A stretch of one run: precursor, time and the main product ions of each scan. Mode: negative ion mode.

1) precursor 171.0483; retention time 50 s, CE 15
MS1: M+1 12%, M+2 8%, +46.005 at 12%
major (20-100%): 137.936, 127.080, 171.047, 152.966, 129.897, 136.939, 137.141, 160.015, 74.991, 155.050, 60.050, 112.025, 127.059, 76.987

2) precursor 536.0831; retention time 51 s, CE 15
major (20-100%): 470.011, 469.904, 469.476, 470.576, 471.167, 469.523, 470.101, 470.706, 469.369, 469.950, 469.564, 469.436, 470.538
minor (0-20%): 469.312

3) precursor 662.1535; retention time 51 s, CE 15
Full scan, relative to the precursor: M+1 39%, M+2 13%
major (20-100%): 662.159
minor (0-20%): 357.086, 389.057, 621.172, 615.154, 457.194, 644.151, 281.125, 358.090, 275.104, 521.097, 579.630, 491.268, 591.240

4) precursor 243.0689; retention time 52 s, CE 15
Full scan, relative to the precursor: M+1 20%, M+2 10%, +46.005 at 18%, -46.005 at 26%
major (20-100%): 75.991, 123.029, 138.048, 139.040, 141.038, 197.061, 161.040, 197.029, 164.901, 157.068
minor (0-20%): 181.035, 218.043, 147.893, 224.858

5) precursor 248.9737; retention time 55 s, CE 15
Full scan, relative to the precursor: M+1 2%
major (20-100%): 248.972
minor (0-20%): 220.896, 219.942, 106.996, 214.915

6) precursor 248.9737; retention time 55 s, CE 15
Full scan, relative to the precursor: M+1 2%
major (20-100%): 248.977, 204.957, 180.107
minor (0-20%): 152.896, 109.068, 151.999

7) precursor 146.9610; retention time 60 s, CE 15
major (20-100%): 57.278

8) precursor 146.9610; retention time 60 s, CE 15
major (20-100%): 102.037

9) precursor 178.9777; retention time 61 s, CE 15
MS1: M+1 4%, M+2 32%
major (20-100%): 134.987, 116.937, 136.986, 137.180, 148.153, 118.938, 92.994
minor (0-20%): 75.963, 142.891, 90.995

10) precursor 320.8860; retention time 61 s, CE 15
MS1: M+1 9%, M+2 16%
major (20-100%): 130.965, 174.954, 86.975, 146.961, 146.966, 106.965
minor (0-20%): 215.856, 246.946, 257.906, 102.967, 232.892, 103.947, 86.941, 288.868

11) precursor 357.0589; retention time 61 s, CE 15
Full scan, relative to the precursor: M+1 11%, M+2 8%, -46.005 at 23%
major (20-100%): 311.053, 221.057, 267.063, 223.073, 312.058
minor (0-20%): 268.067, 207.005, 222.059, 219.043, 223.081, 313.051, 178.940, 224.076, 313.986

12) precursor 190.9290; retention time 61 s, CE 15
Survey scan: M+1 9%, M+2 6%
major (20-100%): 175.007, 89.782, 102.949, 164.622, 101.953

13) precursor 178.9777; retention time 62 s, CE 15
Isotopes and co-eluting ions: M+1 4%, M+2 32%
major (20-100%): 134.992, 116.937, 136.947, 115.932, 134.972, 178.977, 154.975, 92.992, 151.178, 90.997

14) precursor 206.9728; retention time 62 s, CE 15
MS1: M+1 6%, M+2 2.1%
major (20-100%): 118.993, 183.982
minor (0-20%): 161.920, 75.005

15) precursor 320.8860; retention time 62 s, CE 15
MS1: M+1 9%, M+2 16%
major (20-100%): 146.962, 130.969, 102.948, 86.980, 124.984, 86.974
minor (0-20%): 303.858, 192.960, 174.959, 294.009, 140.976, 174.952, 158.814

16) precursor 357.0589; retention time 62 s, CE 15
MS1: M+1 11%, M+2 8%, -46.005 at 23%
major (20-100%): 311.054, 267.064, 223.074, 312.054, 313.054
minor (0-20%): 223.054, 268.064, 221.064, 222.063, 221.056, 312.083, 237.059, 269.069, 269.060

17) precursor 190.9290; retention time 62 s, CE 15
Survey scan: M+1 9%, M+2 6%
major (20-100%): 148.902, 102.936, 105.013, 102.951

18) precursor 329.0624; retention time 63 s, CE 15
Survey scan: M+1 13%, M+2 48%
major (20-100%): 285.053, 239.067, 283.058, 241.065, 241.061, 268.065, 311.052
minor (0-20%): 223.074, 311.046, 312.059, 284.060, 239.074, 221.058, 223.019

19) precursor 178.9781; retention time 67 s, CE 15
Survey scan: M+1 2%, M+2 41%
major (20-100%): 134.987, 162.065, 136.985, 139.983
minor (0-20%): 135.998

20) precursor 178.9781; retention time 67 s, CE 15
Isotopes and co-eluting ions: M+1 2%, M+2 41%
major (20-100%): 134.988, 140.909, 78.979

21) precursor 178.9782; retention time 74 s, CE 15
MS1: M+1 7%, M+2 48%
major (20-100%): 90.999, 144.943, 163.897, 136.986

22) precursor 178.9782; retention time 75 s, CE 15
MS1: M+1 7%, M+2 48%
major (20-100%): 136.983, 90.997, 134.960, 134.989

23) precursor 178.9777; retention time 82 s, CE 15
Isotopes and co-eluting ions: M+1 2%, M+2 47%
major (20-100%): 92.995, 148.974, 138.907, 92.992, 134.989

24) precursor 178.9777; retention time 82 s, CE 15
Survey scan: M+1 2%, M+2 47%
major (20-100%): 93.247, 92.992, 136.986, 88.935

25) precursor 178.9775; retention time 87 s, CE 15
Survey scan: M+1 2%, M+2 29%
major (20-100%): 90.998, 59.880, 58.587, 73.171, 75.491
minor (0-20%): 151.896, 134.958

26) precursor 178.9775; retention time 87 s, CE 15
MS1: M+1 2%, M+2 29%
major (20-100%): 90.997, 138.947, 70.699, 134.988, 72.414

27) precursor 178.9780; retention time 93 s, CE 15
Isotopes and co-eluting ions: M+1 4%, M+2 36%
major (20-100%): 136.984, 102.963, 128.829, 91.006, 143.011
minor (0-20%): 90.998, 134.987, 82.878, 135.839, 117.963

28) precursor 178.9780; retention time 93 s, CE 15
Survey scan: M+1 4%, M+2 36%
major (20-100%): 90.997, 134.987, 136.985, 138.963

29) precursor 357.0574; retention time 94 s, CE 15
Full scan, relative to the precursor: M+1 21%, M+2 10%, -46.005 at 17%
major (20-100%): 223.074, 311.054, 221.056, 267.064, 254.020, 313.732
minor (0-20%): 239.067, 238.061, 312.048, 206.034, 167.064, 224.072, 219.044, 203.208

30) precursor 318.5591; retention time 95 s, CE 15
major (20-100%): 174.957, 140.012, 297.686, 83.929, 258.049, 304.984, 282.015, 239.039, 197.241, 249.181, 169.883, 170.903, 238.041
minor (0-20%): 304.937

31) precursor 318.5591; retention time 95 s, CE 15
major (20-100%): 174.955
minor (0-20%): 216.847, 238.239, 200.908

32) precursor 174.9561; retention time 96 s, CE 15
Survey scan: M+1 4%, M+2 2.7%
major (20-100%): 130.966, 125.414, 86.977

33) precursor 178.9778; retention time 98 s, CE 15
major (20-100%): 134.988, 166.028, 173.151, 149.833, 86.968, 170.863, 136.988, 68.965

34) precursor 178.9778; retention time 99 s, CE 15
major (20-100%): 136.987, 134.991, 90.996
minor (0-20%): 92.998

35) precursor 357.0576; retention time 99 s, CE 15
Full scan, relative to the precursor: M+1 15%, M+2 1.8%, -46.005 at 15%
major (20-100%): 311.051, 267.064, 223.075, 221.058, 224.074, 312.054
minor (0-20%): 219.042, 239.067, 311.674, 248.977, 132.952, 210.914, 221.051, 254.978

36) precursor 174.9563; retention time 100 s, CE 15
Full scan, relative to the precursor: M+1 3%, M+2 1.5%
major (20-100%): 90.998, 166.885, 118.969, 146.960, 164.121, 130.963

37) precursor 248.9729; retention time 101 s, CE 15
major (20-100%): 248.973, 158.960, 206.023, 136.950
minor (0-20%): 142.900, 231.980

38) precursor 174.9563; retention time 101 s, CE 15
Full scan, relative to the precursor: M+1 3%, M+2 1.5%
major (20-100%): 130.966, 147.965, 86.974, 55.894, 86.978, 134.989

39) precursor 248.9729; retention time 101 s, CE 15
major (20-100%): 248.971, 127.242, 232.021, 145.959

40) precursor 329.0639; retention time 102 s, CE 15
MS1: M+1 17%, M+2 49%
major (20-100%): 285.051, 239.069, 311.049, 219.045, 237.052, 238.736, 192.911, 162.003, 241.066, 329.061, 287.849, 197.229, 283.057, 286.851

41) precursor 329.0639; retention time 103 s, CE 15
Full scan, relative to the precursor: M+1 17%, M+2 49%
major (20-100%): 241.065, 311.053, 267.063, 283.057, 239.067, 283.066, 286.057, 240.072
minor (0-20%): 237.056, 221.058, 221.837, 225.065, 285.046, 223.075

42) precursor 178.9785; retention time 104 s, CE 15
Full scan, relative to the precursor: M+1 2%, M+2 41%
major (20-100%): 92.996, 86.266, 72.139, 71.607, 79.008
minor (0-20%): 109.887

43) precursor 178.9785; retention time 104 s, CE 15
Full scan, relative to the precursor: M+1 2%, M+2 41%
major (20-100%): 92.995, 90.997, 83.024, 136.983

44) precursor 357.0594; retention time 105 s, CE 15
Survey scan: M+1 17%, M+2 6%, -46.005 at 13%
major (20-100%): 311.054, 267.064, 223.074, 312.054, 221.057, 224.077
minor (0-20%): 268.065, 139.046, 225.068, 257.946, 226.908, 111.064, 357.061, 313.050

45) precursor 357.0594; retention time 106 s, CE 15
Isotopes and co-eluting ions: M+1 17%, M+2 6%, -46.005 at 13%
major (20-100%): 311.053, 223.075, 267.062, 221.057, 224.075, 223.055, 225.075
minor (0-20%): 312.054, 172.792, 222.106, 206.035, 205.028, 237.053, 158.948

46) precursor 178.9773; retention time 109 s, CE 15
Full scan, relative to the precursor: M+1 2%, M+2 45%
major (20-100%): 134.987, 90.998, 136.982, 92.992, 74.914

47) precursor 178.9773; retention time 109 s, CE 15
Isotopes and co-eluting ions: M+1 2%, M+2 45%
major (20-100%): 163.022, 74.953, 118.939, 161.948

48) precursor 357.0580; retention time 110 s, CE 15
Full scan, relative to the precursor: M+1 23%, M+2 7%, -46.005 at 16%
major (20-100%): 311.052, 267.064, 223.077, 223.071
minor (0-20%): 221.057, 312.054, 268.062, 207.040, 206.032, 322.662, 225.071, 239.067, 250.214, 273.754

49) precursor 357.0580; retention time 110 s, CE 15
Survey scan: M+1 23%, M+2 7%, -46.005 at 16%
major (20-100%): 311.051, 312.056, 223.072
minor (0-20%): 267.065, 223.077, 268.065, 239.071, 196.861, 221.056, 223.058, 266.972, 311.715, 269.058, 222.058

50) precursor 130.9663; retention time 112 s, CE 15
major (20-100%): 121.884, 86.914, 123.084, 100.901
minor (0-20%): 121.950

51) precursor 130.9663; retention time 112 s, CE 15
major (20-100%): 51.680, 120.025

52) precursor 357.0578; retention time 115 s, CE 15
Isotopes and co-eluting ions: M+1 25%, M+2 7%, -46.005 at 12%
major (20-100%): 267.063, 311.053, 223.074, 207.044, 221.056, 312.054, 269.069, 313.060
minor (0-20%): 224.077, 269.061, 266.878, 295.798, 116.997, 194.938

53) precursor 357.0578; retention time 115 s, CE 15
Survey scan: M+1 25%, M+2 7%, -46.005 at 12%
major (20-100%): 311.054, 223.075, 221.058, 224.077, 312.055, 267.065
minor (0-20%): 315.030, 222.061, 313.054, 206.850, 145.065, 205.028, 219.045, 285.071

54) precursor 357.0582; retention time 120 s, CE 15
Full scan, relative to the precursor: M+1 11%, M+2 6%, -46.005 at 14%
major (20-100%): 311.052, 223.073, 221.056, 267.064
minor (0-20%): 313.048, 268.071, 225.079, 224.077, 223.056, 314.017, 225.071, 312.059, 237.053, 212.942

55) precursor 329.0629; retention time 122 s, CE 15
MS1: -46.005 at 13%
major (20-100%): 267.064, 241.065, 285.054, 221.056, 283.057, 263.149, 239.066, 237.049, 284.059, 167.884, 223.071, 311.048, 284.053, 97.908

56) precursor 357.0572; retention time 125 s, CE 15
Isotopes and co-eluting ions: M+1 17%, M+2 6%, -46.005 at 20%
major (20-100%): 311.054, 267.062, 223.075, 221.059, 312.055, 268.064, 267.058, 250.010, 132.966, 206.848
minor (0-20%): 327.975, 278.029, 255.065, 176.946

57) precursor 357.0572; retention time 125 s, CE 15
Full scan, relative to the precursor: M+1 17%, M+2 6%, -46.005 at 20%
major (20-100%): 223.074, 311.053, 267.066, 221.019, 312.055
minor (0-20%): 267.056, 238.062, 284.053, 221.058, 313.052, 357.060, 102.982, 219.038, 269.060

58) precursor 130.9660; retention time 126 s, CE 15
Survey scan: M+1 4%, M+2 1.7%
major (20-100%): 97.031, 111.082, 117.884, 105.110, 52.925

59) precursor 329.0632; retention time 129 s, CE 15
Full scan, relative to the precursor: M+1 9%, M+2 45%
major (20-100%): 285.057, 239.068, 311.054, 283.056, 241.066, 237.052, 88.987, 285.049, 221.057
minor (0-20%): 136.016, 284.055, 315.140, 207.095, 208.985

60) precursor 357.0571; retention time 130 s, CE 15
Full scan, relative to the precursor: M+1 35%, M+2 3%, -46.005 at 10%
major (20-100%): 223.073, 311.052, 267.063, 221.057, 311.044, 130.967, 170.932, 313.690
minor (0-20%): 312.055, 324.898, 268.060, 292.091, 313.050, 224.066

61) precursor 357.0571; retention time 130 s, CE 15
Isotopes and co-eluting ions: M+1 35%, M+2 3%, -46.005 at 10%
major (20-100%): 311.053, 223.074, 221.059, 267.063
minor (0-20%): 272.971, 206.031, 221.230, 207.043, 312.056, 203.014, 78.080, 118.938, 237.055, 225.074

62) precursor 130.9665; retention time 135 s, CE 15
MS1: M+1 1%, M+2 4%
major (20-100%): 120.169, 97.432

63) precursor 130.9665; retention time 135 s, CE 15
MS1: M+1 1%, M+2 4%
major (20-100%): 69.844, 114.657

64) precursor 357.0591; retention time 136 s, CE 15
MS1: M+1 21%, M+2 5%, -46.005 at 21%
major (20-100%): 311.053, 223.073, 221.056, 267.062, 312.054
minor (0-20%): 224.077, 206.034, 237.054, 103.100, 222.063, 76.969, 191.939, 128.102, 119.021

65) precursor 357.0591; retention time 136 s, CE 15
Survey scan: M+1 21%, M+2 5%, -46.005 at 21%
major (20-100%): 311.052, 267.063, 221.057, 223.073
minor (0-20%): 178.938, 312.059, 207.045, 240.072, 206.035, 224.079, 178.975, 206.848, 206.854, 71.058

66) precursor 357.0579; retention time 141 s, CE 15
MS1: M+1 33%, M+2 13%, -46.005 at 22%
major (20-100%): 311.053, 221.058, 223.073, 267.061, 135.070
minor (0-20%): 226.878, 310.917, 224.077, 311.711, 206.028, 221.022, 328.003, 50.982, 312.061

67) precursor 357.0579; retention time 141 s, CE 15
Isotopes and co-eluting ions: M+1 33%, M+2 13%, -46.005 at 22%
major (20-100%): 223.075, 221.058, 311.053, 267.065, 311.059, 312.057
minor (0-20%): 333.051, 340.009, 296.803, 278.985, 132.944, 182.219, 224.091, 268.068

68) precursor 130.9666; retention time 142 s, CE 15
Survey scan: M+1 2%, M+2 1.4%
major (20-100%): 82.669, 114.175, 51.286, 78.744, 114.338, 62.658, 121.893, 57.596, 54.691

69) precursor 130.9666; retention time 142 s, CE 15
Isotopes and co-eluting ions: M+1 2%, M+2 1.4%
major (20-100%): 120.181, 120.337, 120.212, 120.396

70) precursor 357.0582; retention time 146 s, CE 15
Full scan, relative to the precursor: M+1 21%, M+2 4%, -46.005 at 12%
major (20-100%): 223.074, 311.052, 267.064, 267.070, 221.055, 221.060, 268.066
minor (0-20%): 336.908, 222.062, 312.055, 223.000, 313.048, 219.041, 185.013

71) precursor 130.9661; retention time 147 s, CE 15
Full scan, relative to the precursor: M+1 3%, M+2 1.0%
major (20-100%): 105.022, 80.300, 50.882, 94.403, 70.536, 71.997, 87.177

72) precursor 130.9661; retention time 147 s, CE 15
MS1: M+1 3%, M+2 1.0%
major (20-100%): 93.033

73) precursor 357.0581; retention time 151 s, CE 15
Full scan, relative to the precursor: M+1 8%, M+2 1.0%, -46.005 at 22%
major (20-100%): 311.054, 221.058, 267.067, 223.073, 314.995, 169.120
minor (0-20%): 168.063, 268.068, 178.080, 312.059, 237.145, 342.788, 286.289, 312.066

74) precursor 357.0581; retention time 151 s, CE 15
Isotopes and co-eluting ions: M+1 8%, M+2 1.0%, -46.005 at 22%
major (20-100%): 311.050, 221.059, 223.073, 267.063, 224.076
minor (0-20%): 311.060, 268.063, 222.061, 312.051, 225.070, 276.888, 314.851, 194.883, 272.846

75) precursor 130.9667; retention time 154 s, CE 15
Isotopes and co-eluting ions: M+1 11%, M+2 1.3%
major (20-100%): 52.155, 127.464, 80.859, 116.136

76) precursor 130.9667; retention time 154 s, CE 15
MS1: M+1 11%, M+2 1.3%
major (20-100%): 123.472, 78.241

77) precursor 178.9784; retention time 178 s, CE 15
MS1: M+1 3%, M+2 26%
major (20-100%): 134.986, 71.963, 100.953, 88.933

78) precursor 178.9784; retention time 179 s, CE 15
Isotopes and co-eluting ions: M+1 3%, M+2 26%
major (20-100%): 92.994, 143.899

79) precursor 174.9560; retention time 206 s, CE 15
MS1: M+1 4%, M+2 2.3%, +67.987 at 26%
major (20-100%): 111.572, 85.243, 130.964, 99.432, 99.598, 99.626

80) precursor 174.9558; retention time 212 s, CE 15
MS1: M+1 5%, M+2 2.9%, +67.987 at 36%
major (20-100%): 72.479, 151.301, 77.458, 130.965, 171.484, 84.620, 86.978, 147.233, 81.852, 65.151, 132.046

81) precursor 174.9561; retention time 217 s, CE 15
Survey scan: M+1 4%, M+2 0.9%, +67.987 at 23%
major (20-100%): 102.972, 104.248, 146.903

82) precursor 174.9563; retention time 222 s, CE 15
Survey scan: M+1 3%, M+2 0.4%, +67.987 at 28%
major (20-100%): 102.972, 125.883, 146.960
minor (0-20%): 86.977, 123.858, 97.991

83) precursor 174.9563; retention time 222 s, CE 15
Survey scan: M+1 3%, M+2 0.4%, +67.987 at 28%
major (20-100%): 134.987, 130.967, 90.996, 102.972

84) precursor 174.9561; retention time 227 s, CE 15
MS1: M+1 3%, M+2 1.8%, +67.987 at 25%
major (20-100%): 146.963, 55.059, 91.030

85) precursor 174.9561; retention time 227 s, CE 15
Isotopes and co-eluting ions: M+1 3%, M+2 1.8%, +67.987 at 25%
major (20-100%): 76.526, 130.965, 146.955, 86.977

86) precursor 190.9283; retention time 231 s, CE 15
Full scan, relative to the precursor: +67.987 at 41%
major (20-100%): 95.171, 145.469, 155.312, 53.157, 59.547, 119.833, 169.646, 93.842, 132.905, 188.313, 73.837, 103.389, 146.907

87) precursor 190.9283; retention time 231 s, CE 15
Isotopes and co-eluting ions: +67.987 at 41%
major (20-100%): 102.946, 67.122, 132.903, 58.958

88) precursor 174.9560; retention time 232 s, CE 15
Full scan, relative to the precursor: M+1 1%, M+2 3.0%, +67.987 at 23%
major (20-100%): 130.969, 155.449, 130.185, 84.448, 88.161, 95.567

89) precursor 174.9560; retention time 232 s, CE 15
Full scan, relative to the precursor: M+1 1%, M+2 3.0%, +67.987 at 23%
major (20-100%): 130.965, 137.378, 139.525, 86.979, 113.476

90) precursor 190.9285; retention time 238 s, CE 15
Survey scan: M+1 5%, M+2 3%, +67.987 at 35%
major (20-100%): 148.900, 162.084, 101.940, 147.888

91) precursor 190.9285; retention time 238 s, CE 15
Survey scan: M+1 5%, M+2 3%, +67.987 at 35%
major (20-100%): 102.949, 151.227, 132.903

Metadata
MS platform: Waters SYNAPT G2-S
